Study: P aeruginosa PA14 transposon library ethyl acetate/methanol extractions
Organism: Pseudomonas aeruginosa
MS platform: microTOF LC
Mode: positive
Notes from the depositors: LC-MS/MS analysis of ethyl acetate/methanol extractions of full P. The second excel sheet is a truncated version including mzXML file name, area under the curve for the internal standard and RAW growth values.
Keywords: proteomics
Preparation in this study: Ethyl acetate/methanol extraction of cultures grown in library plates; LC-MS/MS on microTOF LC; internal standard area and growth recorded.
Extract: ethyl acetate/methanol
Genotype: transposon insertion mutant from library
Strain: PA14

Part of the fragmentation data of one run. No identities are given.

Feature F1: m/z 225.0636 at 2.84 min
118.116   3.0
130.034   4.4
138.963   3.2
146.078   2.8
152.049   6.6
153.046   8.3
155.048   3.4
170.067   4.5
171.053   8.5
175.028   3.5
179.060   100.0
179.851   3.5
180.065   25.7
182.080   3.2
195.097   3.7
197.070   22.4
198.080   3.9
207.052   68.7
208.060   7.2
209.056   3.8
211.135   3.0

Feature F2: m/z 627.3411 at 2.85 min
86.089   9.8
155.080   8.9
183.144   10.9
185.172   8.6
197.130   9.8
217.133   24.6
229.149   72.5
231.160   8.0
245.131   12.1
251.111   8.0
252.161   11.2
269.172   12.1
272.130   8.6
286.172   14.5
287.153   9.2
302.145   8.6
337.232   8.9
352.197   8.9
365.214   13.9
383.228   100.0
400.193   8.0
415.226   9.5
442.682   8.3
476.749   9.8
530.371   9.5
557.425   10.9
586.047   12.4
624.239   11.2

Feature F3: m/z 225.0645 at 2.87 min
125.039   2.4
128.047   4.2
129.043   3.4
152.052   11.0
153.041   7.5
168.131   3.5
170.054   4.7
171.053   4.3
179.059   100.0
180.061   14.3
181.070   3.8
184.956   3.3
187.897   2.1
194.090   3.3
197.072   6.5
198.089   3.5
207.053   53.1
207.759   2.4
208.056   5.0
212.063   3.6

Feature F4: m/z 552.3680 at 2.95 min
70.064   3.6
86.091   3.7
98.058   5.3
116.075   2.7
155.080   3.4
183.149   31.2
209.153   3.4
211.144   55.2
212.147   12.0
223.148   3.0
229.154   100.0
230.154   13.6
247.127   2.5
252.123   3.4
255.175   2.6
261.108   2.6
270.105   3.0
278.223   6.3
306.213   5.7
307.211   3.1
308.190   2.6
324.234   11.1
342.231   3.0
347.120   2.6
383.226   2.7
419.171   4.3
506.283   2.7
552.363   4.3

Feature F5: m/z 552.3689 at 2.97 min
70.062   7.2
86.095   5.8
126.046   2.4
147.073   4.1
183.147   40.4
184.147   3.8
185.060   2.5
193.132   2.2
211.144   46.1
212.150   4.5
229.154   100.0
230.158   7.3
245.127   2.6
246.146   2.4
255.164   2.6
274.047   2.6
291.202   2.3
294.168   2.2
306.221   4.7
307.210   2.2
308.197   4.3
323.372   3.3
324.228   13.3
332.061   2.6
342.240   6.2
381.194   2.3
421.273   2.8
552.367   3.8

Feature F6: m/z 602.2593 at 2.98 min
70.065   22.4
105.059   7.7
116.070   7.5
118.068   9.2
120.078   13.9
167.077   16.9
181.101   11.2
210.164   6.5
215.097   9.7
217.134   100.0
218.130   17.2
239.136   9.5
245.124   29.1
247.134   13.7
257.095   13.2
264.176   6.7
290.060   8.5
312.138   9.0
340.128   42.3
341.141   9.5
360.182   17.4
365.211   8.2
384.899   8.7
405.233   7.2
427.261   6.7
432.230   7.2
459.209   11.2
483.257   9.0

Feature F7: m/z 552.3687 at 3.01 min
70.064   3.6
86.093   6.7
98.058   7.8
129.083   3.8
183.149   27.1
184.152   5.2
195.121   5.0
211.141   46.7
212.140   6.0
217.132   3.8
229.153   100.0
230.158   13.9
248.150   4.3
255.136   4.3
262.045   4.2
306.221   4.0
313.667   4.6
322.165   4.2
323.222   4.7
324.225   22.5
325.232   4.4
326.207   3.8
341.665   3.9
419.196   5.8
440.284   4.2
462.232   5.6
469.220   4.2
552.370   4.3

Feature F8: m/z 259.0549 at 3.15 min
84.037   44.3
146.062   27.9
147.066   30.4
159.065   53.2
162.030   51.9
173.077   43.0
175.061   100.0
188.063   32.9
190.088   27.9
190.995   25.3
201.106   24.0
216.083   45.6
242.155   68.4
248.201   26.6

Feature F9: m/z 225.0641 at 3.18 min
118.047   3.0
120.043   3.9
152.050   4.4
153.046   2.2
154.054   4.8
159.066   3.2
168.074   2.4
170.046   2.7
171.056   7.3
174.017   2.9
174.977   3.5
179.060   100.0
180.062   26.1
181.073   4.0
182.192   2.9
198.071   2.1
199.104   2.1
207.055   39.6
208.058   8.5
212.066   2.4
215.053   2.6
225.063   7.1

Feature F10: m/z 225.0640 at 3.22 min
78.031   2.4
152.050   7.7
153.058   4.0
159.064   2.1
161.058   2.2
170.054   3.0
171.062   2.1
179.059   100.0
180.067   17.5
197.070   7.8
207.053   27.9
208.062   2.7
212.052   2.5
213.057   2.1
225.063   7.6

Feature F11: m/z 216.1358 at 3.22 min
120.047   4.7
130.064   7.2
132.077   3.9
145.047   6.8
158.063   29.8
159.068   97.5
159.146   6.2
160.067   19.0
171.103   4.3
172.074   23.4
173.081   7.0
178.043   6.0
184.072   4.5
185.077   3.9
185.789   9.1
186.084   6.0
216.135   100.0

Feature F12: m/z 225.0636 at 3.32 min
130.037   3.0
152.046   10.2
153.047   6.6
159.064   3.4
170.059   4.6
171.053   8.5
179.059   100.0
180.063   47.9
181.070   4.3
197.069   9.5
207.054   47.1
208.059   10.2
212.063   3.1
225.067   12.7

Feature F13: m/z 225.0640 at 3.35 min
152.050   7.5
153.048   9.7
154.054   2.2
170.060   5.0
171.055   4.3
179.060   100.0
180.065   25.7
181.067   4.5
184.064   2.8
197.069   8.7
198.072   2.8
207.054   44.7
208.059   9.5
209.066   2.0
212.059   4.1
225.066   12.6

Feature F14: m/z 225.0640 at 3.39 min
128.052   2.4
152.048   10.0
153.045   3.2
170.061   2.6
171.054   3.6
179.060   100.0
180.063   28.1
181.069   3.0
197.071   6.4
207.054   52.2
208.059   5.6
225.064   10.5

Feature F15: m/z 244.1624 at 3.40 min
125.074   11.1
129.055   16.8
130.078   18.7
155.151   13.0
158.057   68.3
159.066   100.0
160.065   13.0
167.075   25.9
171.104   11.1
172.072   26.4
173.079   11.1
175.062   11.5
184.081   35.6
185.069   16.3
187.095   11.5
196.067   9.6
198.093   24.5
207.043   10.1
216.120   10.6
242.152   19.7

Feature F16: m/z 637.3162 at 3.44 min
165.046   9.3
189.017   8.3
207.061   10.9
247.046   12.9
294.944   7.0
301.129   15.6
335.181   7.0
393.172   7.6
399.160   9.9
410.128   11.6
411.201   5.3
412.088   7.9
413.266   100.0
414.274   26.1
502.774   7.0
635.486   10.3

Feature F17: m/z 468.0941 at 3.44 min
119.081   6.8
143.081   7.3
183.114   6.8
185.138   6.0
189.123   8.1
190.027   6.0
207.052   21.2
219.023   13.9
227.136   10.1
242.157   8.6
244.030   17.1
244.165   25.2
245.077   8.6
245.165   6.8
247.047   100.0
248.060   6.8
253.050   9.1
254.049   8.6
255.046   11.1
257.096   6.8
258.068   9.3
265.057   10.8
314.029   8.3
317.033   12.1
337.238   9.8
355.278   6.3
412.310   6.5
466.188   7.1

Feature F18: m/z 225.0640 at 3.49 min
70.064   2.5
128.047   2.3
152.049   4.8
153.054   5.3
167.100   2.6
170.060   3.3
171.057   5.4
179.059   100.0
180.064   24.9
181.071   6.9
183.053   2.0
197.072   8.4
198.070   3.9
207.054   41.2
208.057   4.0
212.055   7.9
225.066   4.4

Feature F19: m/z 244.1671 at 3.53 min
156.081   5.0
159.068   73.5
159.893   5.0
160.070   6.2
170.062   4.6
172.074   31.8
173.088   3.6
183.096   5.8
184.073   27.0
185.085   8.1
186.090   5.0
187.086   7.0
189.078   6.6
242.150   9.9
244.169   100.0

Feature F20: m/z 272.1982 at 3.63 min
132.070   7.0
146.093   7.7
158.054   7.5
159.071   16.7
160.065   14.2
164.089   10.3
168.078   8.2
172.072   30.4
174.084   10.3
175.057   5.4
179.059   34.5
184.074   40.7
185.091   9.8
186.079   10.1
188.073   6.2
199.104   5.2
200.134   6.4
206.047   7.0
207.052   29.9
208.052   4.9
209.037   4.9
224.048   8.8
225.066   8.0
235.052   5.2
238.033   5.7
256.146   5.4
270.185   32.5
272.198   100.0

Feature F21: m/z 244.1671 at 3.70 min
130.072   1.9
146.052   2.2
158.063   5.0
159.066   81.9
160.071   7.8
168.082   4.0
172.072   31.5
173.083   3.3
175.062   2.8
184.083   8.9
185.075   7.0
186.074   4.6
188.107   2.1
198.089   2.0
202.075   2.6
212.146   1.8
242.152   5.6
244.169   100.0

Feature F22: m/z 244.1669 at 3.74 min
105.053   2.1
120.050   2.1
131.068   4.4
144.076   1.9
146.062   5.1
147.066   2.1
159.067   69.9
160.071   8.7
161.078   1.9
162.055   3.7
168.082   1.6
172.074   15.1
173.079   8.7
174.081   3.6
175.069   3.4
178.980   2.4
184.074   11.1
185.076   5.1
186.080   4.9
198.095   3.7
202.111   2.2
242.152   2.6
244.168   100.0

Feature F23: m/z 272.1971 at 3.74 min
120.050   5.2
130.071   8.0
143.073   4.2
158.055   5.9
159.067   66.0
160.069   8.6
168.082   6.3
172.075   32.1
173.075   10.5
174.051   4.2
175.062   6.5
184.075   26.5
185.081   21.0
186.087   7.6
188.072   4.4
197.086   3.6
198.084   4.0
238.122   5.0
254.191   5.9
255.290   4.2
270.182   37.6
272.200   100.0

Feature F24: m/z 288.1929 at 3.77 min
93.068   5.0
110.077   3.3
145.040   3.6
157.095   3.6
158.047   4.3
159.069   36.4
160.074   11.9
162.055   3.2
172.072   18.9
174.093   4.8
175.065   6.3
182.089   4.4
183.066   4.7
184.068   5.9
186.084   4.8
187.103   4.1
188.072   4.3
191.188   5.1
198.093   7.2
199.095   6.8
200.101   4.6
214.128   3.4
226.119   6.3
270.185   100.0
271.185   22.8
272.267   3.6
286.178   12.4
288.197   18.3

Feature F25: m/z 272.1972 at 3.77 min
88.040   2.9
130.063   4.2
132.081   3.4
143.959   2.9
147.066   3.5
158.059   3.4
159.067   27.7
160.072   3.9
161.077   3.1
168.076   4.2
169.092   5.2
172.075   16.5
173.085   3.4
173.152   4.2
175.059   6.0
176.067   4.3
181.064   4.1
184.077   33.8
185.084   7.6
186.089   15.7
188.067   4.1
198.084   5.5
199.104   4.9
228.117   2.7
270.185   18.1
272.201   100.0

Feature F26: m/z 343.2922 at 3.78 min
172.039   7.3
183.172   14.9
184.176   5.5
189.000   7.1
201.070   6.0
240.229   100.0
241.237   41.3
242.152   7.3
242.241   6.0
244.174   5.0
260.161   9.4
273.151   6.2
282.147   5.3
283.133   6.4
300.974   7.3
311.257   5.0
320.182   12.4

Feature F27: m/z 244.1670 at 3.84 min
145.052   2.6
146.058   1.5
147.065   1.6
158.056   1.6
159.067   68.5
160.073   6.9
168.079   6.1
172.075   18.8
173.075   2.9
175.067   1.9
184.074   33.4
185.081   15.9
186.086   5.7
187.094   1.6
198.091   1.4
242.154   29.4
244.168   100.0

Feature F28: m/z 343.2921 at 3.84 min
146.031   8.9
150.111   5.5
164.106   6.9
172.072   7.8
183.170   13.6
240.231   100.0
241.238   17.7
244.164   54.8
245.176   7.2
301.140   8.3
340.065   8.6

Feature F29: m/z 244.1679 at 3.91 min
120.057   1.6
130.063   3.0
146.062   1.6
156.076   2.3
158.058   1.5
159.067   66.0
160.069   4.2
172.075   13.6
173.080   5.9
174.101   2.1
175.063   2.2
176.066   2.3
184.075   5.1
185.079   3.8
186.056   9.7
187.050   1.4
199.131   1.6
201.069   1.6
242.152   3.6
244.168   100.0

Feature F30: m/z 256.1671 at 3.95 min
79.053   21.8
120.043   21.2
146.054   34.6
149.027   14.7
159.068   99.4
162.046   25.0
168.081   15.4
173.080   17.3
175.066   64.7
182.114   12.8
184.073   45.5
185.077   16.0
186.053   100.0
188.063   21.2
195.112   14.7
197.049   17.9
198.098   28.2
200.067   12.8
202.080   14.7
